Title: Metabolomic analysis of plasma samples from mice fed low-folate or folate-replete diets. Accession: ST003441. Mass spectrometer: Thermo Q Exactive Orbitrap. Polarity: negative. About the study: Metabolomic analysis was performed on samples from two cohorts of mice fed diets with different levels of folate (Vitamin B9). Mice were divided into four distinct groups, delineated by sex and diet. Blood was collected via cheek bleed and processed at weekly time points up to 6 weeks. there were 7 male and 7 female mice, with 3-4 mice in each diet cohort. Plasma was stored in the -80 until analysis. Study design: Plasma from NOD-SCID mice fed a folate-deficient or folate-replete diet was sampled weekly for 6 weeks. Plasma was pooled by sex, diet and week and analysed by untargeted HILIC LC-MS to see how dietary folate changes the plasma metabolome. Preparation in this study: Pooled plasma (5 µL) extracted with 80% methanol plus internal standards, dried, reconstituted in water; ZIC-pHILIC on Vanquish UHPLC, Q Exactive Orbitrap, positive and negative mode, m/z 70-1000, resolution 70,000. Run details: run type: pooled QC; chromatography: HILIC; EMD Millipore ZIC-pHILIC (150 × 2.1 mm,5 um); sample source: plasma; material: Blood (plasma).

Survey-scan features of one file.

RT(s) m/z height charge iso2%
567 175.021 3.7e4 - -
569 499.052 4.4e5 1 20
569 521.034 3.7e5 1 -
569 113.036 3.0e5 - -
569 418.002 2.6e5 - -
569 123.972 1.9e5 - -
569 212.835 1.6e5 - -
569 124.000 1.4e5 - -
569 749.087 1.3e5 - -
569 411.984 8.3e4 - -
569 896.083 7.6e4 - -
569 591.140 6.8e4 - -
569 668.032 6.6e4 - -
569 74.991 6.4e4 - -
569 409.100 5.8e4 - -
569 122.003 5.2e4 - -
569 187.098 4.8e4 - -
569 795.043 4.0e4 - -
569 648.078 4.0e4 - -
570 377.087 4.2e5 - -
570 624.069 1.7e5 - -
570 115.004 1.7e5 - -
570 479.925 1.2e5 1 -
570 218.068 1.2e5 - -
570 267.073 9.1e4 - -
570 793.049 9.0e4 - -
570 257.078 8.7e4 - -
570 374.038 8.0e4 - -
570 613.123 6.9e4 - -
570 404.105 6.6e4 - -
570 473.163 6.3e4 - -
570 815.030 4.8e4 - -
570 487.024 4.5e4 - -
570 236.078 4.4e4 - -
570 363.092 3.9e4 - -
571 125.005 2.6e5 - -
571 273.000 2.4e5 - -
571 396.007 1.3e5 - -
571 311.110 1.2e5 - -
571 537.007 5.6e4 - -
571 648.048 4.4e4 - -
571 181.087 3.9e4 - -
572 266.088 1.7e5 - -
572 173.046 1.7e5 - -
572 391.104 1.0e5 - -
572 565.000 9.8e4 - -
572 419.997 5.0e4 - -
572 123.995 4.4e4 - -
572 872.605 4.3e4 - -
572 361.093 4.1e4 - -
572 425.040 4.0e4 - -
573 124.004 2.9e5 - -
573 273.008 2.8e5 1 -
573 243.018 9.7e4 - -
573 111.020 6.8e4 - -
573 842.562 5.4e4 - -
573 165.056 3.6e4 - -
574 221.801 1.9e5 - -
574 278.043 1.6e5 - -
574 202.120 1.0e5 - -
574 170.834 9.7e4 - -
574 298.973 8.4e4 - -
574 299.970 7.3e4 - -
574 482.093 6.9e4 - -
574 293.082 6.2e4 - -
574 218.811 5.4e4 - -
574 305.012 5.0e4 - -
574 153.028 3.7e4 - -
576 401.947 1.1e5 - -
576 310.997 7.0e4 - -
576 419.958 6.6e4 - -
576 216.811 6.1e4 - -
576 314.041 6.0e4 - -
576 357.941 5.5e4 - -
576 299.098 3.8e4 - -
576 208.098 3.6e4 - -
577 222.044 1.6e5 - -
577 164.000 1.3e5 - -
577 168.837 6.3e4 - -
577 220.808 6.2e4 - -
577 293.099 5.6e4 - -
577 218.011 5.0e4 - -
577 216.088 3.7e4 - -
578 231.063 7.7e4 - -
578 313.052 6.3e4 - -
578 206.011 6.1e4 - -
578 298.990 4.6e4 - -
578 325.079 4.5e4 - -
578 269.965 4.3e4 - -
578 209.935 4.2e4 - -
578 218.807 3.6e4 - -
579 145.051 2.1e5 - -
579 214.833 1.7e5 - -
579 99.045 9.5e4 - -
579 170.046 8.5e4 - -
579 301.060 5.9e4 - -
579 313.114 4.2e4 - -
579 342.998 3.8e4 - -
579 215.812 3.7e4 - -
580 208.935 3.6e5 - -
580 225.100 2.3e5 1 -
580 453.928 1.0e5 - -
580 193.036 7.9e4 - -
580 166.030 7.5e4 - -
580 275.024 7.4e4 - -
580 216.831 6.8e4 - -
580 321.131 4.6e4 - -
580 319.955 3.6e4 - -
580 280.980 3.5e4 - -
581 144.067 1.0e5 - -
581 265.020 9.6e4 - -
581 261.073 8.8e4 - -
581 122.968 4.3e4 - -
581 176.045 4.0e4 - -
581 298.914 3.6e4 - -
583 324.094 3.5e5 1 -
583 86.025 8.1e4 - -
583 207.037 4.8e4 - -
583 194.940 4.1e4 - -
583 362.009 3.7e4 - -
584 286.912 1.5e5 - -
584 204.052 1.1e5 - -
584 239.066 1.1e5 - -
584 243.063 8.3e4 - -
584 161.057 8.3e4 - -
584 170.083 3.9e4 - -
584 206.047 3.9e4 - -
584 94.984 3.7e4 - -
584 162.961 3.7e4 - -
585 896.910 3.0e5 2 -
585 251.032 2.6e5 - -
585 272.087 1.6e5 - -
585 329.031 1.2e5 - -
585 199.073 9.8e4 - -
585 288.910 7.4e4 - -
585 294.180 6.2e4 - -
585 255.040 5.5e4 - -
585 297.083 5.3e4 - -
585 232.047 3.8e4 - -
586 144.028 9.6e4 - -
586 215.093 4.6e4 - -
586 281.087 4.5e4 - -
586 258.071 4.3e4 - -
586 231.982 4.2e4 - -
586 166.010 3.8e4 - -
586 276.094 3.6e4 - -
587 231.060 4.6e5 1 -
587 74.025 4.3e5 - -
587 265.083 2.0e5 - -
587 355.979 1.9e5 1 -
587 235.067 1.8e5 - -
587 288.106 1.7e5 - -
587 233.925 1.2e5 - -
587 337.968 1.1e5 - -
587 175.062 1.0e5 - -
587 279.000 9.2e4 - -
587 234.922 8.5e4 - -
587 308.043 7.6e4 - -
587 898.414 7.4e4 - -
587 597.602 6.2e4 - -
587 307.115 6.0e4 - -
587 236.031 5.2e4 - -
587 219.993 5.0e4 - -
587 284.991 5.0e4 - -
587 145.992 4.9e4 - -
587 208.010 4.4e4 - -
587 433.058 4.4e4 - -
587 94.984 4.1e4 - -
587 269.213 3.7e4 - -
587 243.071 3.5e4 - -
589 282.008 2.1e5 - -
589 446.153 1.1e5 - -
589 340.068 1.0e5 - -
589 329.125 1.0e5 - -
589 77.029 9.9e4 - -
589 182.013 7.3e4 - -
589 279.998 7.0e4 - -
589 72.009 6.4e4 - -
589 238.040 5.9e4 - -
589 148.062 5.9e4 - -
589 292.085 5.2e4 - -
589 253.042 4.7e4 - -
589 144.016 4.3e4 - -
589 168.014 4.1e4 - -
589 227.093 4.0e4 - -
589 104.032 3.9e4 - -
589 305.052 3.9e4 - -
589 467.143 3.7e4 - -
589 107.039 3.7e4 - -
589 359.986 3.6e4 - -
590 139.007 3.7e5 - -
590 301.114 1.3e5 - -
590 337.079 8.0e4 - -
590 205.072 7.2e4 - -
590 221.155 5.4e4 - -
590 388.015 5.1e4 - -
590 323.096 4.3e4 - -
590 556.167 4.1e4 - -
590 277.145 3.7e4 - -
591 382.101 2.5e5 1 -
591 273.071 6.9e4 - -
591 597.936 6.4e4 - -
591 200.057 6.0e4 - -
591 136.992 5.5e4 - -
591 207.051 5.3e4 - -
591 162.077 4.6e4 - -
591 342.140 4.4e4 - -
591 302.056 4.0e4 - -
591 465.992 3.6e4 - -
592 266.067 1.6e5 - -
592 397.990 1.4e5 1 -
592 189.041 9.5e4 - -
592 488.163 6.9e4 - -
592 167.022 6.5e4 - -
592 483.139 4.9e4 - -
592 211.025 3.8e4 - -
592 140.036 3.6e4 - -
593 320.012 1.0e5 - -
593 79.957 8.5e4 - -
593 326.026 7.5e4 - -
593 293.043 6.0e4 - -
593 208.021 5.5e4 - -
593 205.036 3.6e4 - -
594 168.028 2.9e5 - -
594 107.067 2.0e5 - -
594 321.086 1.8e5 - -
594 129.033 1.6e5 - -
594 321.096 1.6e5 - -
594 299.104 1.6e5 - -
594 404.003 1.0e5 - -
594 151.063 7.6e4 - -
594 321.142 6.7e4 - -
594 337.063 5.9e4 - -
594 260.078 5.9e4 - -
594 494.177 5.8e4 - -
594 213.077 5.1e4 - -
594 365.059 5.0e4 - -
594 299.057 5.0e4 - -
594 343.078 4.9e4 - -
594 214.035 4.5e4 - -
596 343.124 3.8e5 - -
596 102.056 3.5e5 - -
596 349.138 2.8e5 - -
596 365.106 2.1e5 - -
596 371.120 1.5e5 - -
596 516.206 1.1e5 1 -
596 191.057 1.1e5 - -
596 426.032 1.0e5 - -
596 315.082 9.8e4 - -
596 212.045 7.9e4 - -
596 387.141 6.7e4 - -
596 133.046 6.4e4 - -
596 343.112 6.2e4 - -
596 327.110 6.0e4 - -
596 562.185 4.3e4 - -
596 111.045 3.6e4 - -
597 177.041 2.0e5 - -
597 385.177 1.5e5 1 -
597 132.080 9.7e4 - -
597 568.246 8.5e4 - -
597 146.041 8.2e4 - -
597 309.081 8.0e4 - -
597 408.021 7.4e4 - -
597 356.040 6.3e4 - -
597 197.074 5.2e4 - -
597 182.059 4.6e4 - -
597 381.080 4.4e4 - -
597 257.126 4.0e4 - -
597 327.156 3.5e4 - -
598 306.077 2.7e5 1 -
598 157.062 1.1e5 - -
598 175.086 1.1e5 - -
598 155.035 5.2e4 - -
598 269.076 5.0e4 - -
598 354.153 4.2e4 - -
599 348.055 3.5e5 1 11
599 185.057 1.1e5 - -
599 393.149 9.3e4 - -
599 203.068 4.7e4 - -
599 178.060 4.2e4 - -
599 175.038 3.8e4 - -
600 236.063 1.8e5 - -
600 267.073 8.5e4 - -
600 230.046 5.5e4 - -
600 214.069 5.3e4 - -
600 268.050 5.1e4 - -
600 363.133 4.9e4 - -
601 300.050 2.8e5 - -
601 283.105 2.8e5 - -
601 187.025 7.8e4 - -
601 186.041 6.7e4 - -
601 357.140 6.4e4 - -
601 305.088 5.6e4 - -
601 379.122 5.4e4 - -
601 174.049 4.5e4 - -
603 242.997 8.2e4 - -
603 302.035 6.0e4 - -
603 269.213 3.8e4 - -
603 84.009 3.7e4 - -
604 115.004 1.4e5 - -
604 182.044 1.4e5 - -
604 334.119 1.1e5 - -
604 356.101 5.7e4 - -
604 251.004 4.5e4 - -
605 142.051 2.2e5 - -
605 329.109 5.8e4 - -
605 466.961 4.1e4 - -
605 320.092 4.0e4 - -
606 136.038 3.3e5 - -
606 92.048 3.3e5 - -
606 136.044 2.3e5 - -
606 133.028 2.2e5 - -
606 119.017 1.8e5 - -
606 154.013 1.4e5 - -
606 297.071 1.4e5 - -
606 292.061 1.4e5 - -
606 479.158 9.1e4 - -
606 207.831 7.7e4 - -
606 199.016 7.5e4 - -
606 383.974 7.4e4 1 -
606 311.007 6.4e4 - -
607 388.984 1.9e5 - -
607 139.045 1.1e5 - -
607 119.030 9.5e4 - -
607 243.063 5.3e4 - -
607 74.025 5.3e4 - -
607 331.037 4.4e4 - -
607 194.005 4.3e4 - -
607 474.147 4.1e4 - -
607 305.996 3.6e4 - -
609 163.025 6.7e4 - -
609 221.067 3.8e4 - -
610 78.959 1.6e5 - -
610 192.989 9.5e4 - -
610 156.031 9.3e4 - -
610 264.041 7.7e4 - -
610 241.095 6.8e4 - -
610 240.001 5.7e4 - -
610 194.013 3.9e4 - -
610 386.929 3.8e4 - -
611 326.962 3.1e5 1 -
611 248.984 2.5e5 - -
611 212.963 1.6e5 - -
611 254.035 1.5e5 - -
611 229.012 1.1e5 - -
611 404.939 8.5e4 - -
611 154.999 8.0e4 - -
611 624.149 6.8e4 - -
611 265.148 6.2e4 - -
611 290.100 4.0e4 - -
611 241.005 3.8e4 - -
612 423.092 1.2e5 - -
612 274.971 5.5e4 - -
612 340.904 4.4e4 - -
612 79.957 4.2e4 - -
613 237.929 3.0e5 1 -
613 218.919 2.6e5 - -
613 392.885 2.2e5 1 15
613 140.942 1.8e5 - -
613 159.952 1.1e5 - -
613 254.940 9.1e4 - -
613 268.087 9.0e4 1 -
613 160.950 7.8e4 - -
613 222.924 6.3e4 - -
613 316.904 6.0e4 - -
613 470.862 5.9e4 - -
613 102.957 5.4e4 - -
613 184.939 4.9e4 - -
613 202.036 4.9e4 - -
614 121.030 3.5e5 - -
614 139.007 3.4e5 - -
614 332.918 2.5e5 1 -
614 374.875 2.4e5 1 13
614 238.927 2.2e5 - -
614 297.896 2.0e5 1 -
614 73.030 2.0e5 - -
614 96.978 1.9e5 - -
614 410.896 1.5e5 1 -
614 298.894 1.1e5 - -
614 315.907 9.4e4 - -
614 488.873 5.9e4 - -
614 180.935 5.7e4 - -
614 262.926 5.4e4 - -
614 316.982 5.4e4 - -
614 142.950 5.4e4 - -
614 208.922 5.1e4 - -
614 335.063 4.2e4 - -
614 256.071 4.0e4 - -
614 157.015 3.9e4 - -
614 136.933 3.5e4 - -
616 164.057 2.5e5 - -
616 94.978 4.7e4 - -
616 176.057 4.0e4 - -
617 277.057 8.1e4 - -
617 195.906 3.9e4 - -
618 190.019 1.5e5 - -
618 363.984 6.4e4 - -
618 411.091 6.0e4 - -
618 115.044 4.9e4 - -
619 296.087 3.4e5 1 -
